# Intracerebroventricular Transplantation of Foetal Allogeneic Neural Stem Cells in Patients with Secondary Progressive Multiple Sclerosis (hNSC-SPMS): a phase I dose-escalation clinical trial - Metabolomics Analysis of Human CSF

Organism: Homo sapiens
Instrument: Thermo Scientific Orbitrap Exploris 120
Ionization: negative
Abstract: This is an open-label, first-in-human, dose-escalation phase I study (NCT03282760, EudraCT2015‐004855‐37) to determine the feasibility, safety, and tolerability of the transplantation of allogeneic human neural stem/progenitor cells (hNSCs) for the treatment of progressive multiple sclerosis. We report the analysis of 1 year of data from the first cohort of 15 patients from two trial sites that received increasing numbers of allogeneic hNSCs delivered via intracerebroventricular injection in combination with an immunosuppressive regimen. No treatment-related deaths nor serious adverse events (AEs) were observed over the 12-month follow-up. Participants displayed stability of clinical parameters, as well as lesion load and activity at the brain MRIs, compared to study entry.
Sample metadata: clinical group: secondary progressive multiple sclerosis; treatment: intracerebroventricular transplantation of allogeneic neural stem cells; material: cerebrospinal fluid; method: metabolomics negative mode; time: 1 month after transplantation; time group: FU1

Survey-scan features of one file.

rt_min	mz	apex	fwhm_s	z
0.09	124.040	7.4e4	7	-
0.10	120.032	1.2e5	4	-
0.16	91.022	6.8e4	3	-
0.18	84.991	1.0e5	9	-
0.20	124.040	7.5e4	5	-
0.20	91.022	6.5e4	6	-
0.28	86.025	7.9e4	14	-
0.29	126.965	4.3e5	2	-
0.31	93.021	7.5e4	1	-
0.33	91.022	6.7e4	6	-
0.33	124.040	7.7e4	2	-
0.41	87.009	1.1e5	16	-
0.42	120.032	1.5e5	19	-
0.43	124.040	6.8e4	8	-
0.47	91.022	6.6e4	6	-
0.52	84.991	9.0e4	5	-
0.53	235.974	7.0e4	21	-
0.54	347.047	7.3e4	1	-
0.55	325.065	4.8e5	2	1
0.55	432.126	1.4e5	3	1
0.55	216.854	8.2e4	1	-
0.55	237.007	6.4e5	6	1
0.55	403.009	5.6e5	1	1
0.55	157.087	1.1e5	30	-
0.55	521.643	9.1e4	2	-
0.55	320.062	8.9e4	4	-
0.56	260.078	3.1e5	5	1
0.56	302.052	1.6e5	4	-
0.56	242.067	1.2e5	3	-
0.56	517.092	1.0e5	2	-
0.56	294.993	9.7e4	3	-
0.56	91.022	7.3e4	7	-
0.56	234.976	1.5e5	6	-
0.56	247.937	1.0e6	2	2
0.56	494.886	5.0e5	2	-
0.56	551.030	4.1e5	3	-
0.56	328.943	3.7e5	2	1
0.56	496.882	3.6e5	2	-
0.56	213.002	3.3e5	3	-
0.56	314.927	3.3e5	3	-
0.56	250.932	2.5e5	3	-
0.56	160.939	2.4e5	3	-
0.56	116.949	2.3e5	3	-
0.56	553.025	1.5e5	3	-
0.56	247.441	1.5e5	2	-
0.56	421.056	1.3e5	4	-
0.56	390.913	1.2e5	2	-
0.56	257.930	1.2e5	2	-
0.56	258.928	1.2e5	2	-
0.56	271.057	1.2e5	4	-
0.56	237.934	1.1e5	2	-
0.56	162.934	1.1e5	2	-
0.56	118.945	9.9e4	3	-
0.56	254.949	9.9e4	3	-
0.56	627.208	9.7e4	2	-
0.56	174.955	9.6e4	3	-
0.56	466.926	8.9e4	2	-
0.56	362.880	7.5e4	2	-
0.56	252.932	7.5e4	3	-
0.57	204.945	1.1e6	3	1
0.57	215.559	1.9e5	3	-
0.57	98.025	1.9e5	14	-
0.57	279.937	1.9e5	4	-
0.57	592.853	1.8e5	3	-
0.57	400.826	1.4e5	2	-
0.57	130.999	1.3e5	1	-
0.57	88.954	1.2e5	2	-
0.57	554.907	1.2e5	2	1
0.57	274.934	1.0e5	2	-
0.57	376.095	9.2e4	2	-
0.57	132.944	8.4e4	3	-
0.57	281.933	8.1e4	3	-
0.57	364.876	7.3e4	2	-
0.57	298.938	7.2e4	2	-
0.57	238.932	7.0e4	2	-
0.57	401.051	1.1e6	3	1
0.57	310.953	4.1e5	3	1
0.57	293.943	2.5e5	3	-
0.57	296.938	1.7e5	3	-
0.57	476.913	1.3e5	3	-
0.57	402.822	1.3e5	2	-
0.57	147.959	1.2e5	21	-
0.57	368.884	1.1e5	3	-
0.57	498.878	1.0e5	2	-
0.57	688.909	9.6e4	2	-
0.57	291.945	9.1e4	2	-
0.57	130.965	8.8e4	3	-
0.57	442.959	8.1e4	3	-
0.57	361.926	7.0e4	2	-
0.57	478.909	6.8e4	2	-
0.58	184.955	1.1e6	2	1
0.58	435.045	6.6e5	4	-
0.58	254.982	4.9e5	5	-
0.58	168.999	2.2e5	3	-
0.58	460.948	2.2e5	3	-
0.58	258.995	1.7e5	3	-
0.58	185.955	1.5e5	2	-
0.58	242.891	1.3e5	3	-
0.58	316.922	1.2e5	3	-
0.58	168.911	9.7e4	2	-
